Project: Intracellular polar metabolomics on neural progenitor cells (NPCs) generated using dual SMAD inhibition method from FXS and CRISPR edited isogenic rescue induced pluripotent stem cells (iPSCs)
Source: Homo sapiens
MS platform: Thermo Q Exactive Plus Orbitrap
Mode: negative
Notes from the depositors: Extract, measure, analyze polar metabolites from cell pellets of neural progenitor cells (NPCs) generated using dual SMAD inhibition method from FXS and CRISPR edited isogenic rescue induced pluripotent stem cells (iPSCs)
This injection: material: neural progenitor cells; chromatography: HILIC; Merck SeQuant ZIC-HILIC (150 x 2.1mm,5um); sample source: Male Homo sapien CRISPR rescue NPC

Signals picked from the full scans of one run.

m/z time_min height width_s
160.896 2.50 2.0e7 13
106.040 2.50 1.2e7 13
164.890 2.50 7.0e6 13
222.897 2.50 1.5e6 13
105.045 2.50 1.1e6 9
82.040 2.50 7.8e5 7
226.891 2.50 6.6e5 13
224.894 2.53 1.6e6 13
135.044 2.55 2.5e6 24
125.023 2.55 1.5e6 42
154.946 2.57 1.5e6 17
180.033 2.67 2.8e6 14
133.051 2.67 7.9e5 9
91.021 2.67 7.0e5 7
94.979 2.72 8.4e6 32
109.039 2.74 2.4e6 11
131.034 2.77 1.1e6 9
133.051 2.77 8.3e5 6
109.039 2.84 2.5e6 6
83.024 2.86 3.1e6 16
194.905 2.86 8.5e5 136
106.040 2.89 1.1e7 16
133.051 2.89 8.6e5 12
98.948 2.91 1.9e6 7
128.034 2.91 1.2e6 29
90.008 2.91 8.4e5 129
106.980 2.91 7.1e5 42
116.927 2.93 8.5e5 24
94.979 2.98 8.7e6 10
172.957 3.01 3.8e6 39
91.029 3.05 1.0e6 6
190.054 3.08 6.5e5 29
82.945 3.10 4.0e6 4
84.942 3.12 6.3e6 6
82.945 3.15 1.3e7 7
130.929 3.15 3.2e6 6
132.056 3.15 3.2e6 39
83.024 3.15 3.1e6 14
109.039 3.15 2.6e6 16
91.029 3.15 1.8e6 13
131.034 3.15 1.3e6 72
118.040 3.15 1.3e6 10
134.035 3.15 1.2e6 40
121.028 3.15 1.1e6 24
133.051 3.15 1.0e6 19
121.040 3.15 8.3e5 145
94.979 3.17 8.5e6 7
353.049 3.17 1.4e6 14
130.929 3.20 4.4e6 10
86.939 3.20 1.6e6 10
80.964 3.20 8.4e5 66
126.935 3.22 3.7e7 13
82.945 3.27 1.4e7 11
83.024 3.29 3.3e6 10
172.957 3.32 4.4e6 17
133.013 3.34 1.2e6 57
132.056 3.36 2.4e6 10
172.957 3.46 4.4e6 9
94.979 3.48 8.9e6 7
83.024 3.48 1.8e6 9
101.023 3.51 7.4e5 10
133.051 3.51 7.4e5 11
134.046 3.53 8.9e6 118
128.034 3.55 1.1e6 14
132.056 3.58 3.0e6 11
92.024 3.63 9.0e5 20
137.034 3.63 7.5e5 42
106.040 3.65 1.2e7 24
94.979 3.65 8.5e6 9
83.024 3.65 2.9e6 17
91.029 3.65 1.5e6 14
133.051 3.65 9.5e5 9
133.991 3.65 6.9e5 16
133.051 3.72 7.2e5 6
109.039 3.75 1.8e6 7
152.001 3.75 1.2e6 14
168.066 3.75 9.1e5 16
94.979 3.77 9.0e6 9
132.056 3.82 4.1e6 11
120.056 3.82 1.4e6 36
105.045 3.82 1.2e6 11
128.034 3.82 1.1e6 14
172.957 3.84 4.7e6 23
128.034 4.08 1.1e6 16
237.124 4.11 9.8e5 155
106.980 4.11 7.6e5 109
83.024 4.13 3.2e6 46
109.039 4.13 2.7e6 26
131.035 4.13 9.3e5 6
131.034 4.20 1.0e6 10
87.007 4.25 8.9e5 232
94.979 4.27 9.0e6 9
92.974 4.27 5.0e6 16
132.011 4.30 8.7e5 13
110.974 4.32 4.5e6 13
75.007 4.32 1.3e6 189
132.056 4.35 3.5e6 33
91.029 4.35 1.8e6 37
131.035 4.35 1.7e6 9
118.040 4.35 1.6e6 32
134.035 4.35 1.2e6 72
120.055 4.35 1.2e6 6
109.039 4.39 3.1e6 13
89.023 4.39 1.9e6 85
121.051 4.39 1.5e6 24
132.056 4.46 3.1e6 9
88.039 4.46 9.7e5 34
218.103 4.49 3.1e7 23
437.214 4.49 1.1e6 17
392.069 4.49 8.2e5 27
94.979 4.54 9.6e6 6
131.035 4.54 1.5e6 16
118.040 4.54 1.4e6 34
120.055 4.54 1.3e6 11
82.953 4.56 2.3e6 7
128.034 4.56 1.1e6 26
84.950 4.56 8.4e5 7
131.035 4.66 1.3e6 7
109.039 4.70 2.2e6 7
94.979 4.78 1.1e7 9
131.034 4.80 1.1e6 9
164.071 4.82 3.4e6 14
118.903 4.87 8.1e6 6
116.906 4.87 7.9e6 6
126.935 4.87 2.4e6 6
128.932 4.87 1.6e6 6
248.973 4.87 1.2e6 4
195.905 4.87 7.2e5 6
123.901 4.87 6.8e5 6
128.034 4.89 1.2e6 33
131.034 4.89 1.1e6 22
83.024 4.92 2.9e6 27
132.056 4.94 3.3e6 32
91.029 4.94 1.7e6 30
121.051 4.94 1.6e6 53
82.028 4.94 1.4e6 27
82.040 4.94 7.2e5 27
94.979 4.97 1.2e7 10
113.023 4.97 9.7e5 174
89.023 4.99 4.2e6 24
172.957 5.04 7.4e6 36
232.924 5.04 1.6e6 20
173.957 5.04 7.7e5 34
192.087 5.04 7.4e5 37
89.023 5.06 1.3e7 4
160.061 5.06 1.6e6 16
154.946 5.09 3.1e6 36
311.169 5.13 1.6e6 152
133.013 5.13 1.3e6 93
325.184 5.13 1.3e6 154
89.023 5.21 1.9e7 11
106.040 5.25 1.1e7 17
131.035 5.25 1.3e6 23
146.965 5.30 1.5e6 9
133.013 5.30 9.9e5 10
313.931 5.31 6.7e5 14
107.035 5.33 8.4e6 90
132.056 5.33 4.0e6 26
83.024 5.33 3.8e6 9
109.039 5.33 3.7e6 39
145.051 5.33 3.7e6 19
130.086 5.33 3.3e6 11
91.029 5.33 2.3e6 23
157.051 5.33 1.6e6 66
148.051 5.33 1.6e6 19
92.024 5.33 1.6e6 13
118.040 5.33 1.5e6 14
134.035 5.33 1.5e6 14
133.051 5.33 1.4e6 65
120.056 5.33 1.4e6 47
105.045 5.33 1.4e6 59
130.040 5.33 1.3e6 89
163.062 5.33 1.3e6 14
122.035 5.33 1.3e6 66
136.050 5.33 1.1e6 9
186.078 5.33 1.1e6 19
90.008 5.33 9.9e5 79
121.040 5.33 8.7e5 139
124.050 5.33 8.5e5 99
175.062 5.33 8.4e5 67
162.066 5.33 8.2e5 20
108.019 5.33 7.7e5 10
189.077 5.33 7.5e5 13
144.056 5.33 6.6e5 89
172.062 5.33 6.5e5 66
89.023 5.35 1.1e7 11
235.953 5.35 7.2e5 13
101.023 5.44 8.9e5 116
133.051 5.47 8.6e5 9
83.024 5.49 3.2e6 6
109.039 5.49 2.7e6 4
92.024 5.49 1.3e6 4
82.040 5.49 7.1e5 6
122.974 5.49 7.0e5 7
130.086 5.54 2.2e6 4
237.081 5.54 7.7e5 20
91.029 5.56 9.9e5 6
101.023 5.56 9.0e5 16
259.073 5.57 7.1e5 30
239.095 5.59 1.1e6 18
237.079 5.59 9.2e5 20
79.955 5.59 6.9e5 11
475.190 5.61 7.9e6 14
238.089 5.61 8.6e5 19
237.091 5.61 1.5e8 20
128.034 5.63 1.6e7 20
130.086 5.63 3.2e6 6
94.979 5.66 1.5e7 26
76.969 5.66 4.1e6 16
125.023 5.66 1.8e6 153
132.056 5.70 3.6e6 7
131.034 5.70 2.1e6 20
121.051 5.70 1.9e6 8
118.040 5.70 1.9e6 10
171.067 5.70 1.7e6 8
157.051 5.70 1.6e6 8
91.029 5.70 1.5e6 10
130.040 5.70 1.4e6 8
133.051 5.70 1.3e6 6
159.067 5.70 1.1e6 10
147.067 5.70 9.8e5 8
175.062 5.70 8.3e5 26
172.062 5.70 7.4e5 6
189.077 5.70 7.1e5 8
198.078 5.70 6.7e5 6
429.118 5.78 1.1e6 13
497.173 5.78 1.7e6 30
411.057 5.80 4.3e6 13
133.051 5.82 1.0e6 7
105.045 5.82 9.8e5 14
132.056 5.85 3.2e6 17
109.039 5.85 2.3e6 21
91.029 5.85 1.4e6 14
131.034 5.85 1.3e6 19
489.034 5.85 1.4e6 10
94.979 5.87 1.7e7 13
76.969 5.87 4.9e6 14
154.946 5.89 2.3e6 7
199.072 5.92 6.8e5 17
83.024 5.94 2.0e6 20
116.034 5.94 9.6e5 16
74.023 5.94 7.2e5 24
133.051 5.94 6.8e5 10
146.045 5.97 9.2e6 17
76.969 6.13 5.2e6 16
94.979 6.16 1.8e7 7
133.050 6.16 7.1e5 4
131.034 6.18 1.1e6 10
94.979 6.21 1.8e7 10
122.975 6.21 1.4e6 46
132.056 6.33 3.2e6 14
109.039 6.33 2.6e6 14
83.024 6.33 2.0e6 14
128.034 6.33 1.3e6 14
163.062 6.33 1.1e6 13
122.035 6.33 1.0e6 13
136.050 6.33 9.4e5 13
133.051 6.33 9.2e5 9
121.040 6.33 9.0e5 66
129.018 6.35 1.3e6 80
76.969 6.37 5.3e6 9
133.013 6.37 1.6e6 37
133.051 6.40 1.0e6 4
191.019 6.40 7.8e5 26
76.969 6.49 5.1e6 7
116.070 6.49 2.6e6 16
96.976 6.52 7.7e5 61
128.034 6.54 1.3e6 17
76.969 6.56 5.6e6 7
292.892 6.56 1.2e6 73
114.055 6.56 8.8e5 4
187.097 6.56 8.5e5 22
94.979 6.59 1.9e7 6
133.013 6.59 1.7e6 64
122.975 6.59 1.1e6 6
94.979 6.66 2.0e7 24
94.979 6.73 2.0e7 7
114.055 6.73 6.8e6 16
130.040 6.73 6.4e5 23
128.034 6.76 1.3e6 13
180.066 6.78 2.7e6 14
170.996 6.83 1.7e6 9
101.023 6.85 1.0e6 69
173.957 6.87 1.4e6 60
170.996 6.90 2.0e6 14
94.979 6.92 2.1e7 13
76.969 6.92 5.8e6 11
122.975 6.92 1.0e6 7
173.957 6.95 1.5e6 17
174.954 6.95 9.5e5 77
310.902 6.95 7.8e5 72
172.957 6.97 1.4e7 76
154.946 6.97 5.6e6 76
134.046 6.99 1.0e7 127
192.087 7.02 1.5e6 34
76.969 7.04 6.1e6 6
95.979 7.04 1.1e6 114
94.979 7.07 2.1e7 9
101.023 7.09 1.0e6 40
125.023 7.11 2.0e6 112
91.029 7.14 9.1e5 27
94.979 7.16 2.2e7 23
111.019 7.16 1.6e6 19
113.023 7.16 1.4e6 124
287.052 7.16 1.3e6 14
135.029 7.21 9.5e6 16
121.040 7.26 6.8e5 40
132.056 7.28 2.4e6 34
157.051 7.28 8.3e5 34
215.032 7.33 4.5e6 16
228.993 7.33 1.2e6 16
226.996 7.35 3.6e6 16
80.915 7.35 2.1e6 14
78.917 7.35 1.9e6 13
197.807 7.35 1.5e6 13
195.810 7.35 1.1e6 13
199.804 7.35 7.3e5 11
173.008 7.38 7.4e5 19
201.076 7.38 7.0e5 9
208.934 7.40 1.2e7 17
210.931 7.40 4.9e6 17
209.934 7.40 1.2e6 17
164.839 7.40 1.0e6 20
94.924 7.40 8.5e5 9
132.867 7.40 7.5e5 24
134.893 7.40 6.8e5 20
162.841 7.42 1.2e6 16
245.043 7.42 7.1e5 10
107.035 7.45 2.4e6 7
312.908 7.45 1.2e6 24
98.965 7.45 1.0e6 9
406.902 7.48 2.7e6 21
128.891 7.49 5.2e6 14
284.049 7.49 9.7e5 11
285.046 7.50 3.9e6 13
217.048 7.52 2.7e7 16
181.071 7.52 5.8e6 16
98.965 7.52 1.0e6 7
128.932 7.57 1.3e6 7
145.051 7.57 1.2e6 6
165.039 7.57 1.0e6 19
131.036 7.57 9.0e5 6
119.034 7.57 8.4e5 6
92.927 7.59 2.3e6 16
94.924 7.59 1.7e6 11
246.057 7.62 7.4e5 22
346.891 7.64 1.2e6 16
292.892 7.66 1.0e6 17
198.954 7.66 8.9e5 17
146.866 7.66 8.2e5 20
370.869 7.66 7.8e5 16
302.066 7.67 2.9e6 17
96.968 7.69 3.4e6 23
115.002 7.69 1.4e6 10
134.048 7.69 1.3e6 7
101.023 7.69 6.6e5 9
94.924 7.71 2.0e6 9
98.966 7.71 1.4e6 9
197.022 7.71 1.0e6 16
144.869 7.71 8.6e5 20
117.018 7.73 1.3e7 23
130.888 7.73 7.6e6 23
232.924 7.73 7.0e6 22
128.891 7.73 6.5e6 10
286.912 7.73 5.2e6 23
126.935 7.73 3.1e6 24
133.013 7.73 2.6e6 14
288.909 7.73 2.4e6 23
133.050 7.73 1.8e6 21
129.031 7.73 1.7e6 6
73.028 7.73 1.6e6 27
119.034 7.73 1.6e6 10
258.921 7.73 1.4e6 22
330.919 7.73 1.3e6 23
82.945 7.73 1.1e6 24
310.902 7.73 1.1e6 17
233.924 7.73 1.0e6 20
364.889 7.73 9.7e5 17
105.018 7.73 9.6e5 17
276.932 7.73 7.9e5 24
308.099 7.74 2.2e6 6
287.912 7.74 7.9e5 23
128.932 7.76 2.1e6 11
112.984 7.76 9.2e5 33
84.942 7.76 8.0e5 24
215.032 7.78 4.0e7 10
89.023 7.78 3.3e6 74
75.007 7.78 1.6e6 89
129.031 7.78 1.6e6 19
162.838 7.78 1.1e6 10
87.007 7.78 9.0e5 79
94.979 7.81 1.3e7 10
99.007 7.81 1.3e6 29
160.841 7.81 1.0e6 10
226.996 7.81 5.1e6 19
131.034 7.83 3.0e6 63
197.807 7.83 1.7e6 7
195.810 7.83 1.2e6 9
199.804 7.83 8.4e5 9
111.007 7.83 6.6e5 46
